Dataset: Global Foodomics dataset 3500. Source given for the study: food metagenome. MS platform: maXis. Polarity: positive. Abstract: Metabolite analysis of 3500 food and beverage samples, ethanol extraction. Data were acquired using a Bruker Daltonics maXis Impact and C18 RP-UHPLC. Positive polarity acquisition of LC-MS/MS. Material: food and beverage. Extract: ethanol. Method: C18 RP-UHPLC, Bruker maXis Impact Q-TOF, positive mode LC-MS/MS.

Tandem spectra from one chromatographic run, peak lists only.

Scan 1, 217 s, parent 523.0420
m/z, интенсивность
130.065, 896
141.931, 1482
142.938, 10000
160.075, 1798
217.033, 1946
241.008, 475
250.012, 734
304.985, 458
492.027, 2712
493.024, 746

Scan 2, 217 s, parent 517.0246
m/z, интенсивность
98.978, 1975
130.064, 6318
145.052, 1664
158.995, 1367
160.076, 10000
201.005, 1962
219.017, 2583
276.052, 1271
316.980, 1443
421.103, 1879

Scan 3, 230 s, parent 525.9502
m/z, интенсивность
70.069, 1886
86.099, 1781
110.072, 1495
183.148, 3628
187.142, 10000
207.121, 1631
215.137, 9238
219.098, 2695
235.118, 3662
449.209, 1555

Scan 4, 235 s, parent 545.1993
m/z, интенсивность
86.100, 651
119.050, 553
136.076, 1227
165.054, 1415
182.080, 1208
183.148, 1298
211.143, 623
382.138, 731
383.142, 1040
545.197, 10000

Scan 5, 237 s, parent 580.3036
m/z, интенсивность
136.076, 421
165.054, 437
182.082, 366
183.147, 386
187.144, 1089
287.053, 10000
288.056, 1685

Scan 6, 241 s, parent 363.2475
m/z, интенсивность
70.070, 1288
86.100, 1313
100.090, 2393
101.096, 2411
114.103, 2086
129.103, 6069
155.080, 2522
159.031, 1559
174.054, 10000
177.042, 1823

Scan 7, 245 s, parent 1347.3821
m/z, интенсивность
175.038, 353
207.063, 10000
208.067, 1282
287.055, 453
351.103, 621
369.116, 1610
370.119, 393
449.104, 529
737.226, 511

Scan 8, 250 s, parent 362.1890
m/z, интенсивность
359.687, 3394
362.188, 10000

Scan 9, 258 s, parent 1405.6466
m/z, интенсивность
145.049, 2988
163.059, 4773
289.215, 10000
290.218, 2145
325.111, 5239
433.330, 6025
451.268, 2656
595.384, 6484
596.388, 1927
757.438, 2744

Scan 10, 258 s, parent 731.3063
m/z, интенсивность
263.057, 4333
289.214, 2318
344.085, 5342
381.072, 2224
451.267, 2715
525.113, 2690
595.384, 1981
687.167, 4175
688.166, 1998
731.307, 10000

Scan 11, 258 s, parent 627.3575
m/z, интенсивность
227.103, 221
351.967, 248
477.993, 338
478.998, 219
542.008, 739
560.014, 272
623.040, 299
624.032, 6255
625.037, 1276
627.357, 10000

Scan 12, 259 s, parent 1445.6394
m/z, интенсивность
1284.585, 560
1442.659, 450
1445.635, 10000

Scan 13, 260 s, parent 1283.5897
m/z, интенсивность
207.063, 10000
208.067, 986
225.073, 1396
351.106, 2861
369.116, 5010
370.119, 770
531.172, 2218
532.172, 620
553.156, 887
1283.590, 742

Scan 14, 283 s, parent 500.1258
m/z, интенсивность
119.050, 1873
147.044, 3628
175.038, 7114
207.063, 10000
208.068, 1792
299.040, 1224
317.053, 1180
323.042, 1107
407.064, 1390
425.075, 1824

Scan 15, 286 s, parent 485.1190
m/z, интенсивность
145.029, 1953
147.042, 1599
175.038, 4194
177.054, 10000
207.062, 6270
208.064, 1626
299.046, 1846
317.050, 2053
407.066, 2307
425.071, 1484

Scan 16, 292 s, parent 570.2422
m/z, интенсивность
107.087, 1599
201.006, 2087
219.018, 1750
237.027, 1465
261.025, 9180
279.036, 10000
321.047, 2803
393.068, 5684
405.065, 1304
483.099, 2150

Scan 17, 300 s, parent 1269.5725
m/z, интенсивность
135.003, 692
363.092, 446
644.022, 327
929.464, 798
1269.575, 10000

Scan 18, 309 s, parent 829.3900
m/z, интенсивность
250.153, 6772
251.156, 1392
310.192, 1337
338.187, 1299
356.197, 1141
363.089, 5957
365.104, 2832
667.331, 3701
668.335, 2158
829.387, 10000

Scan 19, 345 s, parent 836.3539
m/z, интенсивность
294.108, 10000
295.111, 1809
312.118, 1198

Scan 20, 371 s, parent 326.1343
m/z, интенсивность
155.049, 3159
183.041, 5747
184.989, 3171
185.058, 3213
199.004, 2756
201.053, 10000
213.053, 8198
247.027, 3118
312.088, 6567
314.103, 3936

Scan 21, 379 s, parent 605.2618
m/z, интенсивность
308.124, 7959
309.127, 2213
310.135, 353
320.123, 10000
321.127, 1511

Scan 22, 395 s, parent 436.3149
m/z, интенсивность
291.283, 1644
301.262, 2046
319.271, 6860
320.256, 5708
331.273, 4082
332.274, 1511
347.267, 10000
348.270, 3101
365.279, 1583
372.300, 2057

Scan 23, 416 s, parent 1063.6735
m/z, интенсивность
104.109, 4573
184.072, 5161
483.249, 2196
520.340, 10000
521.344, 2827
542.320, 5483
544.339, 9795
545.343, 3298
566.319, 1743
1063.676, 2286

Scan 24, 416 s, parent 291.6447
m/z, интенсивность
86.100, 2246
104.109, 7393
112.992, 3652
125.000, 3684
131.002, 2397
136.931, 3010
162.945, 4465
180.956, 3943
184.072, 10000
198.967, 2333

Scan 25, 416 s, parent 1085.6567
m/z, интенсивность
104.109, 4404
184.073, 3171
483.243, 988
507.250, 2529
542.320, 4219
544.339, 10000
545.341, 3022
566.319, 4832
567.324, 2008
1085.649, 1051

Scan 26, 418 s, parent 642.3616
m/z, интенсивность
188.090, 804
220.035, 1031
268.056, 323
339.287, 10000
340.291, 2458
341.293, 313

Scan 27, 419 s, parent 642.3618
m/z, интенсивность
188.090, 839
220.034, 1212
286.065, 338
339.288, 10000
340.291, 2423

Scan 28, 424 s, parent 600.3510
m/z, интенсивность
122.061, 4114
140.070, 1445
152.070, 2184
170.080, 1923
188.091, 10000
220.036, 3154
276.061, 3149
339.288, 2625
516.308, 8818
517.312, 2800

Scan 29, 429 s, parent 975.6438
m/z, интенсивность
104.109, 1331
184.072, 2339
339.285, 428
478.331, 692
496.340, 10000
497.341, 2377
498.345, 458
518.320, 423
544.338, 2051
545.341, 466

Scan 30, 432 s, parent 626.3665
m/z, интенсивность
122.061, 3330
152.070, 2367
170.080, 2107
188.090, 10000
220.035, 3118
276.060, 2625
542.323, 7964
543.326, 2920
623.031, 9360
624.034, 3054

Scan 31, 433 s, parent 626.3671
m/z, интенсивность
122.061, 1857
152.070, 1482
188.090, 5034
220.035, 1887
276.061, 1821
541.009, 991
542.324, 4888
543.327, 1613
623.032, 10000
624.034, 2947

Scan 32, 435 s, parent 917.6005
m/z, интенсивность
104.109, 1726
339.287, 966
438.297, 549
480.306, 672
482.360, 10000
483.364, 2438
504.342, 316

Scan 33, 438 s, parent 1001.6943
m/z, интенсивность
104.109, 3525
184.072, 3416
480.344, 8350
481.346, 1954
482.363, 2773
504.343, 959
522.354, 10000
523.359, 2932
544.338, 1345
1001.697, 1416

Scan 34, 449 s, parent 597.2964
m/z, интенсивность
112.077, 3994
169.063, 2874
184.072, 9985
199.074, 1617
201.053, 3618
227.068, 10000
228.072, 1776
286.142, 5737
312.157, 6953
341.301, 1686

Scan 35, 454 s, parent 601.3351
m/z, интенсивность
98.986, 592
125.001, 335
155.010, 1858
184.072, 10000
185.073, 583
261.035, 312
317.057, 403
335.074, 465
341.304, 9146
342.307, 2678

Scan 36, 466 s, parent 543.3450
m/z, интенсивность
86.099, 429
104.109, 3293
146.981, 1837
184.072, 748
341.305, 1721
443.253, 303
487.278, 10000
488.282, 1764

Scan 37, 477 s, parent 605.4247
m/z, интенсивность
125.000, 318
184.072, 10000
185.072, 493
605.422, 3809

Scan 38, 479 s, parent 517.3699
m/z, интенсивность
135.004, 286
176.992, 803
184.071, 1006
342.310, 194
453.277, 372
471.285, 2294
472.290, 1306
475.278, 517
476.282, 217
517.370, 10000

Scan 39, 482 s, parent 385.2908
m/z, интенсивность
123.042, 434
145.103, 523
297.275, 851
310.355, 579
320.332, 501
324.324, 1998
325.326, 651
338.342, 5181
339.341, 1469
385.290, 10000

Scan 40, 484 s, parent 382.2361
m/z, интенсивность
98.064, 1344
114.068, 1078
131.051, 1849
135.044, 10000
161.059, 1068
338.336, 1277
348.297, 1671
362.315, 1462
380.323, 1257
382.234, 8062

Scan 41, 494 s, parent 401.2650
m/z, интенсивность
131.000, 510
209.118, 440
284.295, 682
296.292, 1153
311.292, 1527
334.347, 510
352.356, 10000
353.359, 4307
399.305, 849
401.265, 2654

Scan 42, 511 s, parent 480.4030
m/z, интенсивность
83.088, 627
85.032, 2869
104.110, 1187
125.096, 627
144.101, 559
181.082, 532
184.072, 1328
209.077, 496
339.288, 1682
480.404, 10000

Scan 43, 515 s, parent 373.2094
m/z, интенсивность
107.089, 553
123.079, 436
131.004, 1006
197.075, 424
373.208, 10000

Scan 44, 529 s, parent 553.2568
m/z, интенсивность
184.071, 317
419.184, 321
550.628, 8193
551.630, 3352
553.257, 10000

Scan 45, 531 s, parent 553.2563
m/z, интенсивность
135.004, 415
298.345, 347
550.627, 10000
551.632, 4958
553.253, 5020

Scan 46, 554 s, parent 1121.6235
m/z, интенсивность
1121.624, 10000

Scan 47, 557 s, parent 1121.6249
m/z, интенсивность
843.396, 232
1121.620, 10000

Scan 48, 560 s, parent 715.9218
m/z, интенсивность
126.055, 3452
138.055, 2642
144.065, 3240
186.075, 5381
204.085, 7314
264.267, 10000
265.271, 2122
282.278, 1549
520.508, 3560
521.513, 1621

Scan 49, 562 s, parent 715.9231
m/z, интенсивность
126.056, 3865
138.055, 2467
144.065, 3325
186.075, 4348
204.085, 5947
264.266, 10000
265.270, 2319
282.278, 1373
520.508, 2432
521.512, 1288

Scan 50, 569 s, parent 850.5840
m/z, интенсивность
184.071, 5996
339.286, 6611
340.293, 2585
414.320, 3562
415.320, 1310
512.297, 10000
513.299, 3562
832.572, 771
847.556, 863
850.590, 1716

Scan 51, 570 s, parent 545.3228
m/z, интенсивность
165.088, 966
184.071, 3545
185.076, 547
257.076, 648
298.348, 783
543.388, 1405
545.324, 10000

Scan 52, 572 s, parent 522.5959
m/z, интенсивность
123.042, 459
124.999, 708
184.072, 5981
185.075, 333
341.300, 364
481.229, 299
519.378, 421
520.351, 349
522.596, 10000

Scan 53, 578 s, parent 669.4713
m/z, интенсивность
189.110, 766
227.124, 1312
311.292, 3074
329.242, 2510
335.217, 732
391.238, 721
397.222, 914
666.641, 829
667.449, 2394
669.468, 10000

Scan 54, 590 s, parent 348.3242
m/z, интенсивность
86.099, 495
348.325, 10000

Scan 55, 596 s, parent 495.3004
m/z, интенсивность
179.101, 311
181.082, 504
184.072, 2330
184.887, 761
297.177, 484
492.369, 538
493.218, 750
493.257, 423
493.354, 319
495.301, 10000

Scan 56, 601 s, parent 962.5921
m/z, интенсивность
184.073, 628
195.097, 387
268.055, 424
681.349, 769
682.353, 611
736.532, 2203
737.539, 1102
738.530, 395
763.486, 536
962.589, 10000

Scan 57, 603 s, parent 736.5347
m/z, интенсивность
184.072, 422
282.275, 313
364.260, 112
554.515, 251
555.518, 111
572.525, 103
575.502, 132
576.508, 114
592.499, 96
736.536, 10000

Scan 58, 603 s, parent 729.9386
m/z, интенсивность
126.055, 2878
138.055, 2317
144.065, 3311
186.074, 5039
204.085, 7056
264.266, 10000
265.268, 1793
282.277, 1558
548.540, 3931
549.543, 1501

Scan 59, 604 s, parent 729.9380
m/z, интенсивность
126.055, 3318
138.055, 2324
144.065, 3245
186.075, 4653
204.085, 6406
264.266, 10000
265.269, 1974
282.277, 1606
548.539, 2452
549.543, 1326

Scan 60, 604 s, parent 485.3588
m/z, интенсивность
184.886, 514
255.118, 420
311.146, 369
483.381, 930
485.360, 10000
